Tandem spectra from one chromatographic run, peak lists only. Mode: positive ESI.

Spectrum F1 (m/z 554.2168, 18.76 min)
x = [226.2223,424.2727,431.3390,433.2458,473.4666,491.3709,494.3515,496.5251,509.3303,518.3036,519.4651,535.6841,536.5392,537.3591];
abundance = [6,6,8,9,15,45,15,6,51,7,8,8,55,100];

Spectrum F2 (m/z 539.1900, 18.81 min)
x = [147.0197,149.0440,184.0722,282.0496,283.0476,300.0613,301.0577,302.0580,321.0273,377.0896,418.0329,420.8535,479.8626,483.1261];
abundance = [20,16,20,12,11,16,16,10,86,100,15,11,13,17];

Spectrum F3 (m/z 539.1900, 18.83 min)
x = [281.1352,284.0995,377.1087,378.0020,379.1704,433.1963,434.2607,435.2474,483.1848,494.4935,506.1030,520.4998,521.4568,522.2397];
abundance = [2,2,100,8,8,49,3,6,44,3,11,2,12,27];

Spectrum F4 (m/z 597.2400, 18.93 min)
x = [355.9457,463.3968,492.4627,515.3131,533.5430,534.4829,536.4409,537.4943,539.2742,541.1382,551.5615,552.4720,578.8681,579.6825];
abundance = [50,37,37,56,96,96,43,61,50,42,81,71,100,96];

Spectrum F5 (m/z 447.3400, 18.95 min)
x = [85.0978,99.0865,141.0889,289.0271,307.1478,328.1964,343.0418,359.2783,384.2985,387.3424,402.3062,429.3820,430.3447,431.1153];
abundance = [13,9,59,68,31,6,6,6,7,6,15,28,10,100];

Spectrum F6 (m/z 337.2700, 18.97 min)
x = [109.1005,170.8944,184.9842,210.9918,224.9693,238.9722,245.1561,253.0386,263.1849,277.1647,279.1678,281.1032,301.2022,319.2039];
abundance = [16,14,19,22,52,54,48,23,57,19,17,13,18,100];

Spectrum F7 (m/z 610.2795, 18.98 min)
x = [149.0443,167.0550,221.0833,239.0940,266.9978,281.0501,285.0085,299.0606,344.9761,355.0685,400.9835,415.0349,418.9934,425.3251];
abundance = [16,3,26,13,4,13,29,21,5,100,11,10,7,6];

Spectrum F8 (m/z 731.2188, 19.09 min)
x = [184.0891,194.9879,343.2663,451.2341,546.5931,577.4995,633.6124,654.4838,685.6378,687.2113,695.1864,712.6248,713.5175,714.6490];
abundance = [16,100,9,16,13,11,55,9,9,12,12,28,43,11];

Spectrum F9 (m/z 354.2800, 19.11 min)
x = [103.0699,119.0903,175.0635,175.8374,266.9707,285.0534,294.1069,296.2075,309.2425,318.1584,319.3117,335.3401,336.3267,337.1933];
abundance = [100,1,80,1,16,2,1,1,7,2,3,1,15,39];

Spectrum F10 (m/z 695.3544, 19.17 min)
x = [184.0716,510.5578,551.6374,552.6203,554.5385,597.5474,610.4646,635.3715,636.5729,660.7302,662.4254,663.4742,676.8113,677.6242];
abundance = [51,34,32,40,25,34,47,27,29,28,38,24,34,100];

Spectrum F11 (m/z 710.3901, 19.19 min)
x = [430.0742,492.4055,525.4818,566.1981,629.4102,637.4656,647.6747,650.5084,652.5400,654.3097,665.6158,674.5121,692.5321,693.5140];
abundance = [17,34,38,21,30,17,32,19,20,17,25,28,100,36];

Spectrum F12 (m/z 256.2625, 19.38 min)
x = [109.0710,112.0302,137.1636,151.1358,154.1814,196.1350,197.8662,199.1043,214.1812,220.2050,221.2057,228.1568,238.2426,239.2136];
abundance = [33,6,8,14,9,18,7,9,7,19,17,20,100,76];

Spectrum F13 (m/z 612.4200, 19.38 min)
x = [149.0442,221.0835,223.0794,239.0928,281.0498,285.0090,287.0052,299.0598,301.0574,355.0680,356.0692,357.0659,402.9813,417.0319];
abundance = [16,21,10,9,8,11,7,9,11,58,31,100,7,10];

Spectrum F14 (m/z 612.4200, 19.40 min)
x = [281.0619,355.0602,356.0417,357.0097,358.0239,371.1250,373.1025,531.4919,549.4164,554.2599,567.4756,579.1370,594.3265,595.3029];
abundance = [6,54,38,100,10,7,5,5,19,5,20,9,16,14];

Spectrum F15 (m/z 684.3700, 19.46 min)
x = [149.0441,221.0833,225.0414,239.0930,281.0497,285.0080,299.0602,341.0163,355.0680,359.0270,429.0866,582.2422,583.2453,639.3082];
abundance = [21,44,28,19,10,13,16,56,83,100,85,21,63,81];

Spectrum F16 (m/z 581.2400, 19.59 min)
x = [147.1165,189.1633,239.0462,295.1088,337.0233,338.0265,393.0856,394.0888,469.1165,470.1196,525.1786,526.1827,581.2410];
abundance = [3,1,3,2,15,1,28,3,13,2,72,13,100];

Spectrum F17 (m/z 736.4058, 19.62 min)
x = [184.0084,185.0558,551.5528,632.0325,637.3557,638.4523,661.3583,673.6445,676.5599,678.5288,695.2875,717.6328,718.4530,719.1863];
abundance = [68,14,30,9,100,13,8,11,14,10,11,9,45,47];

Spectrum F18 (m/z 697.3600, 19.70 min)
x = [436.2387,512.4609,577.6227,599.6002,621.4975,634.4854,637.3358,638.3627,639.5410,652.5494,653.5623,659.5571,667.4095,679.4959];
abundance = [3,6,4,23,3,3,100,15,6,5,4,3,5,15];

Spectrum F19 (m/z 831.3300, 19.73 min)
x = [116.9674,123.9051,158.9183,184.0723,195.0348,257.8997,295.3680,392.2351,431.8604,435.6526,444.0692,469.0991,525.1588,582.5084];
abundance = [43,7,5,56,100,6,5,6,5,6,7,13,8,7];

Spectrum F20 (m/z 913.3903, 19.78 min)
x = [317.8119,567.4991,653.5355,659.2720,728.6846,729.6199,828.4330,837.2052,853.5952,855.4189,874.8691,881.8889,894.8962,895.6721];
abundance = [35,46,39,72,37,44,46,44,75,43,44,45,90,100];

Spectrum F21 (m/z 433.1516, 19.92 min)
x = [215.0586,223.0980,244.9289,269.0159,271.2036,275.2644,279.0468,289.2125,320.9294,322.8963,335.1375,377.0755,388.3506,415.2683];
abundance = [6,5,5,5,9,6,26,5,45,18,100,84,5,11];

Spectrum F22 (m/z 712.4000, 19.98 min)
x = [450.2911,527.4902,614.4933,631.7351,637.3169,639.3250,649.4945,652.4232,653.2937,654.4589,676.4399,694.4775,695.4900,703.3865];
abundance = [19,16,27,16,16,26,28,15,20,14,13,100,32,29];

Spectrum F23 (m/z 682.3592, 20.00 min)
x = [393.0858,469.1111,525.1765,581.2399,637.3020];
abundance = [3,1,18,100,45];

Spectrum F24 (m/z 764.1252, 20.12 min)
x = [183.9978,185.0618,578.5488,579.6206,623.5306,665.6262,666.6355,701.6288,703.6470,704.5590,706.6219,728.3275,745.5752,746.5510];
abundance = [22,16,23,36,16,14,18,13,18,11,12,9,21,100];

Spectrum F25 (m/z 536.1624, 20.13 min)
x = [104.1067,149.0441,167.0546,184.0723,221.0833,223.0621,239.0934,281.0499,299.0604,326.9638,341.0163,344.9746,359.0268,415.0348];
abundance = [6,56,13,13,11,11,6,75,100,6,10,25,14,48];

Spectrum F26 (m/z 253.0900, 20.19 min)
x = [97.1259,127.1469,151.1854,169.0455,175.1390,193.0892,195.1012,197.1477,207.1279,209.1356,211.0419,211.9795,217.1863,235.1551];
abundance = [4,3,3,5,3,11,37,8,16,5,59,5,20,100];

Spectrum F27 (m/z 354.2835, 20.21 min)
x = [103.0628,175.1086,266.9939,294.2303,295.3592,309.1357,319.3337,336.3369,337.2455];
abundance = [100,71,7,1,1,5,3,12,46];

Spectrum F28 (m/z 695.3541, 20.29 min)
x = [503.0007,510.4409,552.6266,594.4793,597.6434,619.4684,622.2568,632.2850,635.4016,649.4534,676.6506,677.3912,678.2800,686.6259];
abundance = [10,28,11,12,13,10,100,16,14,16,16,54,24,10];

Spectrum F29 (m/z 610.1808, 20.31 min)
x = [149.0441,167.0546,184.0722,221.0832,239.0937,266.9976,281.0500,285.0083,299.0602,344.9751,355.0682,400.9832,415.0343,418.9938];
abundance = [20,4,11,29,18,4,14,37,23,6,100,11,9,7];

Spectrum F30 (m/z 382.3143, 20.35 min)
x = [103.0425,175.0523,272.1780,290.2898,308.1877,319.3367,321.9508,322.9833,336.3275,337.3544,346.4055,347.2168,364.2383,365.2616];
abundance = [100,64,5,17,5,5,6,6,5,36,9,5,61,9];

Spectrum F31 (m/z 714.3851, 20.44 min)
x = [181.0252,184.0726,245.0922,283.1082,283.2621,313.1190,339.1698,353.1850,369.1814,383.1972,501.1424,557.2042,613.2667,669.3290];
abundance = [4,1,2,4,2,12,2,1,53,2,1,30,100,94];

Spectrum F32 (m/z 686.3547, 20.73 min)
x = [341.0691,343.0988,355.0267,356.1422,357.1353,371.0577,429.1035,430.0850,431.0929,432.0593,546.4517,641.3600,668.3485,669.4598];
abundance = [9,12,17,10,18,9,42,36,100,7,18,12,18,43];

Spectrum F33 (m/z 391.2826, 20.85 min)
x = [71.0628,113.0985,148.9669,166.9326,195.0497,251.0132,257.2827,259.9214,261.0693,279.1057,333.1546,346.2861,373.2857,374.3764];
abundance = [11,26,96,21,5,3,2,2,18,100,2,2,8,2];

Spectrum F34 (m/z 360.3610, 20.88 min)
x = [91.1044,119.0809,255.0808,268.2873,287.1934,297.2508,300.0981,301.0760,315.1051,318.0738,324.2829,342.2715,343.1830,360.3663];
abundance = [3,7,3,19,3,26,4,6,73,3,4,69,22,100];

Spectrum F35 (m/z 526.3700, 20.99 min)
x = [104.1066,105.1099,184.0724,185.0760,186.0768,199.1317,283.2617,343.3099,465.2328,470.1185,508.3640,526.3748];
abundance = [45,13,100,36,25,2,4,2,2,2,11,20];

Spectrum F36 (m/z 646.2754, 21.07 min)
x = [225.9471,227.0186,305.9583,346.0890,505.5599,506.4241,507.3774,544.4378,586.4293,602.5741,628.2999,629.5020,637.2371,637.9944];
abundance = [58,8,22,10,8,59,13,10,10,34,100,15,20,8];

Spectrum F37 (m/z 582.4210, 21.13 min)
x = [284.0977,371.0821,441.3783,461.4439,473.5374,519.3829,524.5011,525.4588,526.2401,527.2569,537.4497,552.3431,564.4108,565.4623];
abundance = [8,11,17,6,9,36,99,24,100,15,18,10,52,51];

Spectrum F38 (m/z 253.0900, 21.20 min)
x = [111.1330,123.0344,143.1650,147.0455,169.0539,175.0876,181.1474,193.0529,194.9858,197.0240,207.2064,210.9681,217.2514,235.1066];
abundance = [4,5,4,4,9,3,4,9,27,6,13,67,16,100];

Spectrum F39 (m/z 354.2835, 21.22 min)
x = [103.0547,109.0902,163.1557,166.2054,175.0486,179.2116,267.0585,294.2998,308.2880,309.2572,318.2696,319.3438,336.2703,337.2352];
abundance = [100,3,1,1,82,1,3,1,1,4,4,3,17,37];

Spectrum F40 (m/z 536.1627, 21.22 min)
x = [104.1066,149.0441,167.0546,184.0723,221.0831,223.0624,239.0936,281.0498,299.0604,326.9640,341.0161,344.9745,359.0270,415.0347];
abundance = [9,55,12,10,11,10,5,71,100,6,9,23,17,44];

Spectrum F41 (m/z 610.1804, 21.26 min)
x = [149.0441,184.0724,185.0756,221.0832,239.0937,266.9980,281.0499,285.0083,299.0604,344.9749,355.0682,400.9827,415.0345,418.9937];
abundance = [17,25,6,28,13,4,15,32,19,5,100,13,8,8];

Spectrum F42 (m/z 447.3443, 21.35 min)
x = [85.1008,124.9673,141.0110,148.9731,162.9081,267.2114,289.0603,307.2072,311.2648,387.1538,402.3671,429.4012,430.4300,431.1210];
abundance = [17,10,76,12,10,8,100,36,19,17,9,27,14,86];

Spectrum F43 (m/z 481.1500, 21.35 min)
x = [99.0260,112.9995,117.0364,128.9765,147.0198,159.0198,181.0075,184.0724,211.0178,215.0820,229.0283,274.9891,463.1458,481.1544];
abundance = [27,11,5,13,5,9,12,3,100,14,83,47,2,2];

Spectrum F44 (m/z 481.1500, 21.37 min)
x = [210.9764,228.9794,274.9478,275.7683,309.0564,369.1610,387.1258,421.3441,424.4274,425.1004,435.3895,436.3768,462.4398,463.3830];
abundance = [19,55,100,3,6,9,4,2,2,75,24,8,2,6];

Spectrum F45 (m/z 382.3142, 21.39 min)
x = [103.0299,123.1627,150.9598,175.1091,284.2966,318.1667,319.3939,322.2813,324.1895,337.3471,338.1885,346.3735,364.2964,365.3782];
abundance = [100,4,3,54,4,3,5,14,7,47,4,8,64,15];

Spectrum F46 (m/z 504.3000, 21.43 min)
x = [441.2268,443.2850,444.2662,448.2570,459.3015,461.2640,462.1484,486.2969,487.3175];
abundance = [3,100,5,1,6,87,5,22,12];

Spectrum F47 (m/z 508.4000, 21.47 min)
x = [167.0648,305.2343,307.1252,367.2897,371.1326,421.2520,445.2602,447.3064,448.2668,449.2713,462.7073,463.3170,490.3743,491.4107];
abundance = [2,3,23,27,1,2,100,1,8,4,3,30,7,2];

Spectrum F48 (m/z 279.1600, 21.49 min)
x = [148.9503,163.1216,167.1183,191.1163,204.9736,209.1316,219.2196,221.1246,223.0803,233.1756,234.1699,243.1536,261.1835,261.9857];
abundance = [25,2,4,2,100,2,3,4,3,4,2,4,31,3];

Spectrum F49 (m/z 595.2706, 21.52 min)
x = [339.2109,342.3767,401.3938,446.1892,454.4698,496.4473,522.5123,532.3641,534.8568,535.5195,537.4789,550.5579,576.7258,577.5604];
abundance = [28,23,20,15,15,14,13,13,15,36,24,18,17,100];

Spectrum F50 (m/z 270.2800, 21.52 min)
x = [158.1533,252.2043,252.2309,270.2780];
abundance = [13,1,2,100];

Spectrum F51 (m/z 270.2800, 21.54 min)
x = [71.0840,156.1926,158.1571,180.1919,196.1190,210.2113,212.1668,226.2349,228.2574,234.2285,235.2981,252.1772,253.1356,261.3139];
abundance = [4,3,23,2,3,5,4,3,5,20,9,100,59,12];

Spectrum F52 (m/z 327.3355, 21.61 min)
x = [174.9308,197.1082,239.1579,249.1029,250.9220,251.8597,253.1604,267.1992,282.2200,283.2189,285.1188,295.2043,309.2729,310.0960];
abundance = [9,4,4,3,100,4,6,11,2,3,4,3,18,6];

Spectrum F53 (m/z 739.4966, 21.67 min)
x = [170.0984,203.1433,219.1337,303.1398,379.2845,388.3017,521.3896,522.3856,641.6138,676.6370,683.4956,694.5483,721.5873,722.7595];
abundance = [4,1,29,17,1,2,100,7,3,2,1,2,7,3];

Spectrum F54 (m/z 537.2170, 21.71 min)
x = [184.0963,272.1186,281.0603,282.0833,283.1636,444.3644,475.4434,477.8829,478.9777,482.1844,493.4188,505.1174,520.4559,521.2169];
abundance = [8,6,11,4,13,3,5,4,5,14,8,40,30,100];

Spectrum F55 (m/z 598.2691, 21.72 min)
x = [99.0259,100.1118,117.0363,133.0853,175.0146,181.0072,211.0175,231.0766,268.9953,325.0588,347.1050,403.1686,441.0876,497.1497];
abundance = [18,4,8,9,6,8,100,30,8,8,9,12,63,82];

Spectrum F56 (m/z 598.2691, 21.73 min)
x = [371.2274,497.1477,498.1023,517.4869,535.3981,538.0604,540.5129,542.2188,543.0227,552.7226,553.5153,580.1972,581.4489];
abundance = [1,90,2,2,4,2,1,100,2,1,4,4,17];

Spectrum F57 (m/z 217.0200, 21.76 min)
x = [115.0050,121.0536,141.0439,143.0635,155.1115,157.1262,158.0085,159.1769,171.0697,173.0953,175.8871,182.0958,199.0975,200.0797];
abundance = [6,6,4,9,83,71,12,10,13,63,100,5,86,20];

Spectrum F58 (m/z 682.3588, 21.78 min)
x = [109.1005,152.8380,184.0721,185.0764,252.0670,335.4109,337.0188,393.0856,433.1530,469.1100,525.1771,581.2393,619.2925,637.3009];
abundance = [4,3,31,6,3,4,9,17,5,7,49,100,6,19];

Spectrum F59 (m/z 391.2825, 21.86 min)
x = [113.0540,133.1176,148.9580,166.9753,177.1268,195.0507,261.1121,279.1071,285.2636,328.2548,331.2984,346.2396,373.2875,374.2038];
abundance = [33,2,95,21,2,7,19,100,2,2,2,2,11,3];

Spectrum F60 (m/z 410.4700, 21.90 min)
x = [97.0842,123.0471,165.1671,216.9536,336.2112,339.0529,347.2372,350.2896,364.4052,365.2295,369.1887,374.4124,392.2977,393.2752];
abundance = [5,6,3,100,6,11,9,11,3,20,10,5,43,27];

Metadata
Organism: Mus musculus
Mass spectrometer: LTQ Orbitrap Velos
Sample: time: 1 days; method: lipidomics LC-MS/MS positive mode, LTQ Orbitrap Velos; material: lung
Study: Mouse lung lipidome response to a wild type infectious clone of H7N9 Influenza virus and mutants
